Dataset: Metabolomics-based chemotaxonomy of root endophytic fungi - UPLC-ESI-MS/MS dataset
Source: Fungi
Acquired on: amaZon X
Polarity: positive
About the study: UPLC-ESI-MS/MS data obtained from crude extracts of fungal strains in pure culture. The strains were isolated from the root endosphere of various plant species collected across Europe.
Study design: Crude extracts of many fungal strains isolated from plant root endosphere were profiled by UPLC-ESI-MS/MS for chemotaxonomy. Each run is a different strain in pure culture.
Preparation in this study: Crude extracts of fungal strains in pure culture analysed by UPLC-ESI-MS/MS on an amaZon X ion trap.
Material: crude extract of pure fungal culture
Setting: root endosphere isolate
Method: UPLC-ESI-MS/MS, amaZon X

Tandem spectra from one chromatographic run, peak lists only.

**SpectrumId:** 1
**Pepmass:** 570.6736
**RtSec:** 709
mass/charge    height
-----------------------------
555.2939       4
554.2814       26
553.3805       100
465.3410       3
372.2146       2
371.2200       18
315.1860       5
271.2171       7
265.1709       2
221.0865       3
177.1221       3

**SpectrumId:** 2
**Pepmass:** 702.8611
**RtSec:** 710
mass/charge    height
-----------------------------
687.2526       4
686.4103       17
685.4028       100
684.5038       2
683.9926       3
641.3840       6
503.2387       16
465.3846       3
445.1362       7
427.1120       2
397.1670       4
353.1589       4
315.2189       6
314.9489       2
314.6708       2
309.1520       5
271.2930       4
270.9917       3
270.7938       2
267.3176       2
265.0690       5
221.1022       4

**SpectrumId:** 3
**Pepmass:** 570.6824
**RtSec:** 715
mass/charge    height
-----------------------------
555.2173       3
554.3594       26
553.3488       100
509.3413       3
466.3385       3
465.2740       3
372.2608       3
371.2238       20
315.1508       7
309.1479       2
271.2207       4
265.0395       2
177.0546       3

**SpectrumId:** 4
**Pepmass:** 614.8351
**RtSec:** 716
mass/charge    height
-----------------------------
599.3871       3
598.3043       23
597.3397       100
596.2599       2
553.4288       4
509.0287       4
416.2709       6
415.2035       33
353.2123       3
327.1309       2
315.2307       10
309.1693       4
272.1119       2
271.1945       5
265.1021       4
221.0555       6
177.0595       3

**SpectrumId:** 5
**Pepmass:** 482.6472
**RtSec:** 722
mass/charge    height
-----------------------------
467.3045       3
466.2991       27
465.3234       100
284.1862       2
283.1546       12

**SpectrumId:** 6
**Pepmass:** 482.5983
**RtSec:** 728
mass/charge    height
-----------------------------
466.2979       26
465.2888       100
464.4454       3
284.1729       2
283.1600       17

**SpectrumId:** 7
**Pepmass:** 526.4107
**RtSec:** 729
mass/charge    height
-----------------------------
510.3272       25
509.3143       100
508.1827       3
328.2061       2
327.1813       28
315.2394       3
177.0872       4

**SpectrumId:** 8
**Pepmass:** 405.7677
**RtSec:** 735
mass/charge    height
-----------------------------
389.1412       30
388.1423       24
387.1378       100
377.1857       8
363.1053       3
361.1253       3
321.1089       5
269.0635       3
267.0546       14
239.0569       4
229.0253       3
227.0569       6
215.0493       3
213.0479       6
211.0302       5
200.9979       15
199.9938       3
198.9992       30
189.1701       3
175.1187       5
170.9779       5
139.1175       8

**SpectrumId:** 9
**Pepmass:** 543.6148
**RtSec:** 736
mass/charge    height
-----------------------------
429.1788       28
428.1570       31
427.1497       100

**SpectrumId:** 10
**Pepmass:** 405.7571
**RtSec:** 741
mass/charge    height
-----------------------------
389.1680       24
388.1358       24
387.1456       100
378.1821       5
377.1759       7
369.1774       4
333.0867       4
321.0801       8
293.0186       4
281.0439       7
279.0716       4
267.0558       6
251.1526       7
238.9422       5
227.0057       9
213.0681       9
211.0542       6
200.9844       9
199.0229       28
177.2168       4
171.0437       7
139.1016       4

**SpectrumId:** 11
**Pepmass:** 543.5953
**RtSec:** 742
mass/charge    height
-----------------------------
526.1351       4
525.2812       3
525.1218       8
524.5585       2
524.1992       4
509.1060       2
482.4921       2
436.7217       5
430.1756       5
429.1409       31
428.1552       25
427.1473       100
355.2417       2
328.1528       2
222.9875       2
221.0342       3
177.0659       3

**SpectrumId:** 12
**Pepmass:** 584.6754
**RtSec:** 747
mass/charge    height
-----------------------------
569.3210       3
568.3331       22
567.3328       100
566.6715       4
523.3342       3
479.3679       3
371.1867       13
329.1509       6
285.2910       3
285.0153       4
265.1151       2
177.1083       4

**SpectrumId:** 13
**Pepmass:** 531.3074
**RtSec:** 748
mass/charge    height
-----------------------------
522.3429       18
515.2852       32
514.3279       37
513.2437       39
512.9791       17
497.2126       19
495.2357       51
485.0147       14
471.0838       14
452.4707       13
451.2632       30
449.0381       17
447.0777       56
430.1298       23
429.1425       58
428.1071       71
427.1755       24
412.2568       42
411.3136       100
395.0083       15
352.0762       15
337.0863       30

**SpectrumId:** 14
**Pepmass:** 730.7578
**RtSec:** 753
mass/charge    height
-----------------------------
714.4445       26
713.4518       100
712.7011       3
712.3648       2
670.4351       3
669.3989       6
625.3942       6
504.2217       6
503.2182       24
493.5100       2
459.2721       4
415.2181       6
397.2985       3
353.1861       3
343.2899       7
327.0965       2
309.1667       6
299.2343       3
265.1095       3
221.0870       3

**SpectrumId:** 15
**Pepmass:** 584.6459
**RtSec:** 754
mass/charge    height
-----------------------------
574.7617       10
574.1517       6
569.3790       4
568.3184       27
567.3474       100
566.3684       14
565.1072       9
524.4218       4
523.3735       7
509.3561       4
479.4453       3
472.1712       4
372.1719       5
371.2136       51
329.0751       4
327.2452       5
326.2988       4
309.0898       4
284.9983       5
241.1312       4
221.0428       7
177.0300       5

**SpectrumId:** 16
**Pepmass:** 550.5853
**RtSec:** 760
mass/charge    height
-----------------------------
542.3118       26
541.8136       100
519.7617       2
437.7299       4
437.2348       10
436.7510       28
429.2838       4
428.7265       4
428.2824       13
343.2744       2
299.1683       5
221.1105       8
199.1339       3
177.1544       4

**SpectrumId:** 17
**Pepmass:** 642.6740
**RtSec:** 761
mass/charge    height
-----------------------------
627.2755       3
626.3757       21
625.3879       100
624.6758       3
581.3219       3
537.4042       6
530.1382       4
529.1643       10
427.1527       4
416.2339       5
415.2494       27
343.2269       7
327.1220       5
309.1697       5
299.1686       3
265.1562       3
221.0723       4

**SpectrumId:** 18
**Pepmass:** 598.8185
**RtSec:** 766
mass/charge    height
-----------------------------
583.3688       4
582.3563       21
581.3345       100
537.3107       2
493.3528       4
372.1751       3
371.9642       2
371.2020       19
343.1783       4
299.2630       4
265.1562       3
221.0941       3
177.1600       2

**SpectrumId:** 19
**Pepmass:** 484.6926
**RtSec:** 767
mass/charge    height
-----------------------------
477.3381       3
476.7884       15
476.2768       35
475.8224       100
475.1623       2
371.7279       3
371.2210       4
370.6992       15
362.6833       4
362.2260       15

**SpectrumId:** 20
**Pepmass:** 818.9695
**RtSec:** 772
mass/charge    height
-----------------------------
802.4874       36
801.5141       100
800.9255       6
757.4334       7
713.3192       4
592.2572       6
591.3210       17
414.2684       3
413.2592       6
397.1589       6
353.1979       5
344.1359       3
343.2924       9
342.8844       4
311.0781       4
309.1109       5
299.1676       8
298.7272       3
265.1631       2

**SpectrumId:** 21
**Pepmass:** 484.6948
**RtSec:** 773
mass/charge    height
-----------------------------
476.7446       4
476.2795       20
475.7959       100
469.2485       2
467.3470       6
467.0434       4
466.3698       15
465.9293       3
431.8276       3
425.3566       2
405.1707       3
403.2262       5
371.2204       4
370.7293       10
362.7447       6
362.2382       10
327.1910       2
311.3199       2
284.2086       2
284.0375       2
283.2500       5
256.2416       3

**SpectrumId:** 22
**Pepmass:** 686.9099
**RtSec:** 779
mass/charge    height
-----------------------------
670.3776       18
669.3832       100
668.8797       4
625.4153       4
581.3541       4
460.3111       2
459.2284       16
415.1715       2
371.1844       3
353.1373       3
343.1936       7
309.1563       3
299.1758       6
265.1377       4
221.1017       3

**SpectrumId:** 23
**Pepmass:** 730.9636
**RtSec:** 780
mass/charge    height
-----------------------------
715.2125       3
714.4201       20
713.4677       100
712.8636       5
668.9282       2
607.8345       3
581.4020       2
581.2554       5
563.7657       3
538.3036       2
505.3330       3
503.2795       22
493.3311       3
485.2498       2
459.1609       5
449.2734       4
353.1219       3
343.0916       4
298.9285       3
265.0183       2
221.0566       5

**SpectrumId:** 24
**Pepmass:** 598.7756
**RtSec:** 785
mass/charge    height
-----------------------------
583.3636       2
582.3379       19
581.3322       100
493.3682       4
372.2542       2
371.1931       18
343.2338       6
298.9769       3
265.1172       3
221.1292       5

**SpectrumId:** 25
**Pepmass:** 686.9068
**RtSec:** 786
mass/charge    height
-----------------------------
671.3427       3
670.3767       13
669.4097       100
625.4203       4
581.3069       2
581.1202       3
537.2986       3
460.3372       6
459.2184       14
428.2782       2
371.2480       3
370.2438       3
353.1568       5
344.2061       2
343.2650       5
309.1340       5
300.0783       2
299.1927       3
298.9182       2
267.1642       2
221.1142       4

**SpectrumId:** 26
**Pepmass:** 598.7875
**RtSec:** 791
mass/charge    height
-----------------------------
583.3528       3
582.3489       20
581.3518       100
580.5974       3
372.2172       4
371.1841       17
343.1151       4
327.2114       3
299.0356       3
221.1198       3
177.0878       3

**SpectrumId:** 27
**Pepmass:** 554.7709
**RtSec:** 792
mass/charge    height
-----------------------------
539.3239       4
538.3221       24
537.3652       100
536.7273       3
343.2191       3
328.1555       2
327.2084       12

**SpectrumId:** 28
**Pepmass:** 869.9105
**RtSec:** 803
mass/charge    height
-----------------------------
852.2636       4
851.3030       8
850.2780       4
849.3174       7
669.3079       3
465.1397       6
464.1853       12
463.1518       53
462.1624       2
461.1283       8
448.1745       2
447.1464       19
446.1386       21
445.1425       100
444.1511       8
443.1844       25
430.1997       4
429.1653       17
428.1697       16
427.1729       85
409.2290       3
383.1084       2

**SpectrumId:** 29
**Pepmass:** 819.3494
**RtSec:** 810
mass/charge    height
-----------------------------
793.4078       5
792.3352       19
791.3380       44
657.3433       5
656.2781       9
655.2955       32
653.3246       6
633.3678       7
622.3487       31
621.3765       100
620.3721       12
619.3483       18
457.3329       11
448.2101       6
447.1671       25
430.1461       6
429.1477       30
428.1755       18
427.1768       68
414.2323       8
413.2293       58
395.2421       18

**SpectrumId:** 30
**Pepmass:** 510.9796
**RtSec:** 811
mass/charge    height
-----------------------------
495.2781       11
494.3734       27
493.3623       100
492.3408       2
327.1695       8
325.3434       3
324.3421       10
283.1830       12
256.2715       3
